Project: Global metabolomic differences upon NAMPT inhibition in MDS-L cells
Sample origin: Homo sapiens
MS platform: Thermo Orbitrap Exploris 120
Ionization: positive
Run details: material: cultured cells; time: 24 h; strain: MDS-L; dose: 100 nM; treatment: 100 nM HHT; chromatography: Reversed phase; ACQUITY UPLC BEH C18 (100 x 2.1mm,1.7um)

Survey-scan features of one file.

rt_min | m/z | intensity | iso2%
4.00 | 113.029 | 1.4e5 | -
4.00 | 119.517 | 1.1e5 | -
4.00 | 77.500 | 1.1e5 | -
4.00 | 74.060 | 1.1e5 | -
4.00 | 273.892 | 1.1e5 | -
4.00 | 184.989 | 1.0e5 | -
4.00 | 140.951 | 9.6e4 | -
4.00 | 148.018 | 7.1e4 | -
4.00 | 344.215 | 1.3e5 | -
4.00 | 118.017 | 1.2e5 | -
4.00 | 301.887 | 1.1e5 | -
4.01 | 119.029 | 4.5e5 | -
4.01 | 117.530 | 2.9e5 | -
4.01 | 318.887 | 2.0e5 | -
4.01 | 249.939 | 1.8e5 | -
4.01 | 145.986 | 1.4e5 | -
4.01 | 89.003 | 1.3e5 | -
4.01 | 114.961 | 1.1e5 | -
4.01 | 330.916 | 1.1e5 | -
4.01 | 119.516 | 1.6e5 | -
4.01 | 432.026 | 1.1e5 | -
4.01 | 111.023 | 3.9e5 | -
4.01 | 336.941 | 1.4e5 | -
4.01 | 177.981 | 1.1e5 | -
4.02 | 145.035 | 3.3e5 | -
4.02 | 129.979 | 2.7e5 | -
4.02 | 247.468 | 2.1e5 | -
4.02 | 69.495 | 1.6e5 | -
4.02 | 211.941 | 1.5e5 | -
4.02 | 249.957 | 1.4e5 | -
4.02 | 102.553 | 1.2e5 | -
4.02 | 261.491 | 1.1e5 | -
4.02 | 196.997 | 1.1e5 | -
4.02 | 201.973 | 7.3e4 | -
4.02 | 102.509 | 7.1e4 | -
4.02 | 138.480 | 4.5e5 | -
4.02 | 94.547 | 9.3e4 | -
4.02 | 78.499 | 9.0e4 | -
4.02 | 235.973 | 8.5e4 | -
4.02 | 107.521 | 7.6e4 | -
4.02 | 329.919 | 7.2e4 | -
4.03 | 141.995 | 2.7e5 | -
4.03 | 111.530 | 2.0e5 | -
4.03 | 96.011 | 1.7e5 | -
4.03 | 302.916 | 1.2e5 | -
4.03 | 147.984 | 9.8e4 | -
4.03 | 143.963 | 7.8e4 | -
4.03 | 110.034 | 6.8e4 | -
4.03 | 77.001 | 2.1e5 | -
4.03 | 247.943 | 1.9e5 | -
4.03 | 123.964 | 1.3e5 | -
4.03 | 129.536 | 1.3e5 | -
4.03 | 126.055 | 1.1e5 | -
4.03 | 621.444 | 9.7e4 | -
4.03 | 160.984 | 9.6e4 | -
4.03 | 260.895 | 6.9e4 | -
4.03 | 251.929 | 6.2e4 | -
4.03 | 160.964 | 5.5e4 | -
4.04 | 168.999 | 2.3e5 | -
4.04 | 121.966 | 2.1e5 | -
4.04 | 126.987 | 1.7e5 | -
4.04 | 709.934 | 1.1e5 | -
4.04 | 69.994 | 1.0e5 | -
4.04 | 106.087 | 9.5e4 | -
4.04 | 155.967 | 8.9e4 | -
4.04 | 128.071 | 7.7e4 | -
4.04 | 264.873 | 6.6e4 | -
4.04 | 286.892 | 1.2e5 | -
4.04 | 214.004 | 9.8e4 | -
4.04 | 158.993 | 7.5e4 | -
4.04 | 271.227 | 7.0e4 | -
4.04 | 173.978 | 6.4e4 | -
4.05 | 72.937 | 1.8e5 | -
4.05 | 103.956 | 1.2e5 | -
4.05 | 100.932 | 1.1e5 | -
4.05 | 193.930 | 3.2e5 | -
4.05 | 67.996 | 1.8e5 | -
4.05 | 154.486 | 8.9e4 | -
4.05 | 135.970 | 6.9e4 | -
4.05 | 133.927 | 5.5e4 | -
4.06 | 246.862 | 1.2e5 | -
4.06 | 94.003 | 9.7e4 | -
4.06 | 326.937 | 8.9e4 | -
4.06 | 122.019 | 7.4e4 | -
4.06 | 69.495 | 6.6e4 | -
4.06 | 213.946 | 2.3e5 | -
4.06 | 108.015 | 1.2e5 | -
4.06 | 119.029 | 4.4e5 | -
4.06 | 235.960 | 1.1e5 | -
4.07 | 96.961 | 1.9e5 | -
4.07 | 143.959 | 1.6e5 | -
4.07 | 84.081 | 1.1e5 | -
4.07 | 272.914 | 9.3e4 | -
4.07 | 239.889 | 7.9e4 | -
4.07 | 226.954 | 6.6e4 | -
4.07 | 113.029 | 2.8e5 | -
4.07 | 119.957 | 8.7e4 | -
4.07 | 277.860 | 8.6e4 | -
4.07 | 252.401 | 8.2e4 | -
4.07 | 118.016 | 8.0e4 | -
4.08 | 142.959 | 3.2e5 | -
4.08 | 321.987 | 3.1e5 | -
4.08 | 181.996 | 2.8e5 | -
4.08 | 351.437 | 1.7e5 | -
4.08 | 78.500 | 1.3e5 | -
4.08 | 188.458 | 1.1e5 | -
4.08 | 115.527 | 1.1e5 | -
4.08 | 278.291 | 1.0e5 | -
4.08 | 199.949 | 8.1e4 | -
4.08 | 189.980 | 6.9e4 | -
4.08 | 357.952 | 4.3e5 | -
4.08 | 155.975 | 2.1e5 | -
4.08 | 271.917 | 1.9e5 | -
4.08 | 69.495 | 1.5e5 | -
4.08 | 90.510 | 1.1e5 | -
4.08 | 86.006 | 9.9e4 | -
4.08 | 153.998 | 8.1e4 | -
4.08 | 160.965 | 7.0e4 | -
4.09 | 100.014 | 3.3e5 | -
4.09 | 359.819 | 2.2e5 | -
4.09 | 127.979 | 2.1e5 | -
4.09 | 326.920 | 1.6e5 | -
4.09 | 318.792 | 1.2e5 | -
4.09 | 173.985 | 9.9e4 | -
4.09 | 106.022 | 9.2e4 | -
4.09 | 139.018 | 8.4e4 | -
4.09 | 448.291 | 8.2e4 | -
4.09 | 398.910 | 5.6e4 | -
4.09 | 119.528 | 2.0e5 | -
4.09 | 300.921 | 1.5e5 | -
4.09 | 369.460 | 1.4e5 | -
4.09 | 92.522 | 1.2e5 | -
4.09 | 197.001 | 1.1e5 | -
4.09 | 328.434 | 1.1e5 | -
4.09 | 130.979 | 1.1e5 | -
4.09 | 336.935 | 8.9e4 | -
4.09 | 119.523 | 8.8e4 | -
4.09 | 98.525 | 6.5e4 | -
4.09 | 118.031 | 6.5e4 | -
4.10 | 117.028 | 1.7e5 | -
4.10 | 168.484 | 1.3e5 | -
4.10 | 119.029 | 4.7e5 | -
4.10 | 200.996 | 4.6e5 | -
4.10 | 348.947 | 2.9e5 | -
4.10 | 170.488 | 1.0e5 | -
4.10 | 362.226 | 7.7e4 | -
4.10 | 103.009 | 7.1e4 | -
4.10 | 187.958 | 6.8e4 | -
4.10 | 148.018 | 6.6e4 | -
4.10 | 106.520 | 6.6e4 | -
4.10 | 98.498 | 5.2e4 | -
4.10 | 179.993 | 4.8e4 | -
4.10 | 606.921 | 2.5e5 | -
4.10 | 143.959 | 1.7e5 | -
4.10 | 72.937 | 1.7e5 | -
4.10 | 270.619 | 1.2e5 | -
4.10 | 221.994 | 9.6e4 | -
4.10 | 89.003 | 9.4e4 | -
4.10 | 166.004 | 9.4e4 | -
4.10 | 199.975 | 8.8e4 | -
4.10 | 87.506 | 8.7e4 | -
4.10 | 137.483 | 8.1e4 | -
4.10 | 108.962 | 8.0e4 | -
4.10 | 329.919 | 7.9e4 | -
4.10 | 90.948 | 7.4e4 | -
4.10 | 277.905 | 7.2e4 | -
4.10 | 441.189 | 7.2e4 | -
4.10 | 171.034 | 6.8e4 | -
4.10 | 285.400 | 6.6e4 | -
4.10 | 118.942 | 6.3e4 | -
4.10 | 97.992 | 6.1e4 | -
4.10 | 225.987 | 5.9e4 | -
4.10 | 144.957 | 5.3e4 | -
4.10 | 115.979 | 5.0e4 | -
4.11 | 157.974 | 2.7e5 | -
4.11 | 160.973 | 1.7e5 | -
4.11 | 456.168 | 1.5e5 | -
4.11 | 404.816 | 1.5e5 | -
4.11 | 98.502 | 1.0e5 | -
4.11 | 117.538 | 9.5e4 | -
4.11 | 318.908 | 8.5e4 | -
4.11 | 200.989 | 7.5e4 | -
4.11 | 92.014 | 6.8e4 | -
4.11 | 336.942 | 6.8e4 | -
4.11 | 295.871 | 6.7e4 | -
4.11 | 113.071 | 4.9e4 | -
4.11 | 107.518 | 2.7e5 | -
4.11 | 258.886 | 1.2e5 | -
4.11 | 201.991 | 1.2e5 | -
4.11 | 264.873 | 1.1e5 | -
4.11 | 120.026 | 7.5e4 | -
4.11 | 142.956 | 6.7e4 | -
4.11 | 322.489 | 6.5e4 | -
4.11 | 104.071 | 5.2e4 | -
4.12 | 147.970 | 4.7e5 | -
4.12 | 371.446 | 7.7e4 | -
4.12 | 94.003 | 6.0e4 | -
4.12 | 299.913 | 3.1e5 | -
4.12 | 156.976 | 1.8e5 | -
4.12 | 113.029 | 1.2e5 | -
4.12 | 165.994 | 1.1e5 | -
4.12 | 350.933 | 1.1e5 | -
4.12 | 290.913 | 1.0e5 | -
4.12 | 288.893 | 8.1e4 | -
4.12 | 133.927 | 7.2e4 | -
4.13 | 132.975 | 1.4e5 | -
4.13 | 160.970 | 1.2e5 | -
4.13 | 119.536 | 1.1e5 | -
4.13 | 172.996 | 9.6e4 | -
4.13 | 261.465 | 8.2e4 | -
4.13 | 74.060 | 8.0e4 | -
4.13 | 113.519 | 7.3e4 | -
4.13 | 187.958 | 7.0e4 | -
4.13 | 299.258 | 5.4e4 | -
4.13 | 331.916 | 4.6e4 | -
4.13 | 160.006 | 2.5e5 | -
4.13 | 188.000 | 1.7e5 | -
4.13 | 78.500 | 1.4e5 | -
4.13 | 69.495 | 9.6e4 | -
4.13 | 154.979 | 9.4e4 | -
4.13 | 356.955 | 6.4e4 | -
4.13 | 252.401 | 6.4e4 | -
4.13 | 114.055 | 6.2e4 | -
4.13 | 109.991 | 6.2e4 | -
4.13 | 341.924 | 5.1e4 | -
4.13 | 110.004 | 3.6e4 | -
4.14 | 285.894 | 3.2e5 | -
4.14 | 98.016 | 2.9e5 | -
4.14 | 169.977 | 1.9e5 | -
4.14 | 357.448 | 1.4e5 | -
4.14 | 131.035 | 1.0e5 | -
4.14 | 119.517 | 9.8e4 | -
4.14 | 120.526 | 9.3e4 | -
4.14 | 145.985 | 9.0e4 | -
4.14 | 271.227 | 7.7e4 | -
4.14 | 197.992 | 1.2e5 | -
4.14 | 177.980 | 1.1e5 | -
4.14 | 200.991 | 1.0e5 | -
4.14 | 92.504 | 9.3e4 | -
4.14 | 303.904 | 8.8e4 | -
4.14 | 69.994 | 8.1e4 | -
4.14 | 102.509 | 7.9e4 | -
4.14 | 578.926 | 6.7e4 | -
4.14 | 169.002 | 6.0e4 | -
4.14 | 464.723 | 5.7e4 | -
4.15 | 114.972 | 3.8e5 | -
4.15 | 130.979 | 9.0e4 | -
4.15 | 170.961 | 7.2e4 | -
4.15 | 104.522 | 6.2e4 | -
4.15 | 301.474 | 4.0e5 | -
4.15 | 371.950 | 1.5e5 | -
4.15 | 113.029 | 1.5e5 | -
4.15 | 302.896 | 9.1e4 | -
4.15 | 201.973 | 8.0e4 | -
4.15 | 359.938 | 7.8e4 | -
4.15 | 318.908 | 6.7e4 | -
4.15 | 128.019 | 5.7e4 | -
4.15 | 86.506 | 4.0e4 | -
4.15 | 110.060 | 4.0e4 | -
4.15 | 169.998 | 1.7e5 | -
4.15 | 217.998 | 1.5e5 | -
4.15 | 138.980 | 1.4e5 | -
4.15 | 94.547 | 1.3e5 | -
4.15 | 145.985 | 9.9e4 | -
4.15 | 78.500 | 9.6e4 | -
4.15 | 172.991 | 9.1e4 | -
4.15 | 148.473 | 7.7e4 | -
4.15 | 248.901 | 5.4e4 | -
4.15 | 133.905 | 4.0e4 | -
4.15 | 202.971 | 3.9e4 | -
4.16 | 227.983 | 1.9e5 | -
4.16 | 114.022 | 1.6e5 | -
4.16 | 173.989 | 1.2e5 | -
4.16 | 363.790 | 9.0e4 | -
4.16 | 179.493 | 7.8e4 | -
4.16 | 89.003 | 7.6e4 | -
4.16 | 98.527 | 5.7e4 | -
4.16 | 297.918 | 5.6e4 | -
4.16 | 159.962 | 1.9e5 | -
4.16 | 128.951 | 1.4e5 | -
4.16 | 328.434 | 1.0e5 | -
4.16 | 87.506 | 9.9e4 | -
4.16 | 132.035 | 6.5e4 | -
4.16 | 251.929 | 6.2e4 | -
4.16 | 177.974 | 5.3e4 | -
4.16 | 330.916 | 4.7e4 | -
4.17 | 113.528 | 1.3e5 | -
4.17 | 193.989 | 1.1e5 | -
4.17 | 117.028 | 1.1e5 | -
4.17 | 118.029 | 1.1e5 | -
4.17 | 201.984 | 8.1e4 | -
4.17 | 578.926 | 7.8e4 | -
4.17 | 122.019 | 5.3e4 | -
4.17 | 98.539 | 4.4e4 | -
4.17 | 607.924 | 4.2e4 | -
4.17 | 100.014 | 2.6e5 | -
4.17 | 98.016 | 2.2e5 | -
4.17 | 101.012 | 1.5e5 | -
4.17 | 117.935 | 9.9e4 | -
4.17 | 124.978 | 9.2e4 | -
4.17 | 142.991 | 9.1e4 | -
4.17 | 270.283 | 5.7e4 | -
4.17 | 227.944 | 4.8e4 | -
4.18 | 146.973 | 9.2e4 | -
4.18 | 106.520 | 7.7e4 | -
4.18 | 208.944 | 4.9e4 | -
4.18 | 146.081 | 3.9e4 | -
4.18 | 133.975 | 1.3e5 | -
4.18 | 118.017 | 7.8e4 | -
4.18 | 88.004 | 6.2e4 | -
4.18 | 271.895 | 5.0e4 | -
4.19 | 114.972 | 3.7e5 | -
4.19 | 203.081 | 2.2e5 | -
4.19 | 98.487 | 9.1e4 | -
4.19 | 96.011 | 8.5e4 | -
4.19 | 79.997 | 7.9e4 | -
4.19 | 137.964 | 7.5e4 | -
4.19 | 110.009 | 7.3e4 | -
4.19 | 83.039 | 6.8e4 | -
4.19 | 302.916 | 6.7e4 | -
4.19 | 160.965 | 6.4e4 | -
4.19 | 106.022 | 5.9e4 | -
4.19 | 280.961 | 5.7e4 | -
4.19 | 69.993 | 4.9e4 | -
4.19 | 349.449 | 4.5e4 | -
4.19 | 170.961 | 5.2e4 | -
4.19 | 381.800 | 4.8e4 | -
4.19 | 98.016 | 2.2e5 | -
4.19 | 193.504 | 7.7e4 | -
4.19 | 318.792 | 7.3e4 | -
4.19 | 313.929 | 6.2e4 | -
4.19 | 114.526 | 4.8e4 | -
4.19 | 114.066 | 4.6e4 | -
4.19 | 103.956 | 4.4e4 | -
4.20 | 72.937 | 1.4e5 | -
4.20 | 94.547 | 9.6e4 | -
4.20 | 224.465 | 8.4e4 | -
4.20 | 145.954 | 6.7e4 | -
4.20 | 238.420 | 5.0e4 | -
4.20 | 119.029 | 2.7e5 | -
4.20 | 187.960 | 8.3e4 | -
4.20 | 339.860 | 4.8e4 | -
4.21 | 336.935 | 8.3e4 | -
4.21 | 169.658 | 5.6e4 | -
4.21 | 98.525 | 4.7e4 | -
4.21 | 102.509 | 8.1e4 | -
4.21 | 275.889 | 7.0e4 | -
4.21 | 318.908 | 6.4e4 | -
4.21 | 102.533 | 4.0e4 | -
4.22 | 139.988 | 2.9e5 | -
4.22 | 274.901 | 1.0e5 | -
4.22 | 108.023 | 8.2e4 | -
4.22 | 99.044 | 7.6e4 | -
4.22 | 328.434 | 6.5e4 | -
4.22 | 176.949 | 4.9e4 | -
4.22 | 113.518 | 4.6e4 | -
4.22 | 98.016 | 2.2e5 | -
4.22 | 133.975 | 1.2e5 | -
4.22 | 201.976 | 5.9e4 | -
4.22 | 104.030 | 5.6e4 | -
4.22 | 295.871 | 5.0e4 | -
4.22 | 98.487 | 4.2e4 | -
4.22 | 186.076 | 4.1e4 | -
4.23 | 269.211 | 7.9e4 | -
4.23 | 128.971 | 7.3e4 | -
4.23 | 100.513 | 6.9e4 | -
4.23 | 278.897 | 5.5e4 | -
4.23 | 106.022 | 5.4e4 | -
4.23 | 106.520 | 5.3e4 | -
4.23 | 264.873 | 4.5e4 | -
4.23 | 253.216 | 3.5e4 | -
4.23 | 78.500 | 1.0e5 | -
4.23 | 117.028 | 8.3e4 | -
4.23 | 101.020 | 6.8e4 | -
4.23 | 135.080 | 5.2e4 | -
4.23 | 147.984 | 4.8e4 | -
4.23 | 118.030 | 4.7e4 | -
4.24 | 100.014 | 2.9e5 | -
4.24 | 119.029 | 2.9e5 | -
4.24 | 94.547 | 6.5e4 | -
4.24 | 113.030 | 1.7e5 | -
4.24 | 294.863 | 8.7e4 | -
4.24 | 120.026 | 8.1e4 | -
4.24 | 302.916 | 4.1e4 | -
4.24 | 149.023 | 3.7e4 | -
4.25 | 119.517 | 8.2e4 | -
4.25 | 288.893 | 6.6e4 | -
4.25 | 359.938 | 5.7e4 | -
4.25 | 277.860 | 4.6e4 | -
4.25 | 163.965 | 4.2e4 | -
4.25 | 150.988 | 3.4e4 | -
4.25 | 108.962 | 3.2e4 | -
4.25 | 67.996 | 7.7e4 | -
4.25 | 369.460 | 7.6e4 | -
4.25 | 77.500 | 5.1e4 | -
4.25 | 329.919 | 5.0e4 | -
4.25 | 189.980 | 4.7e4 | -
4.25 | 170.081 | 4.5e4 | -
4.25 | 130.979 | 4.5e4 | -
4.25 | 146.081 | 4.0e4 | -
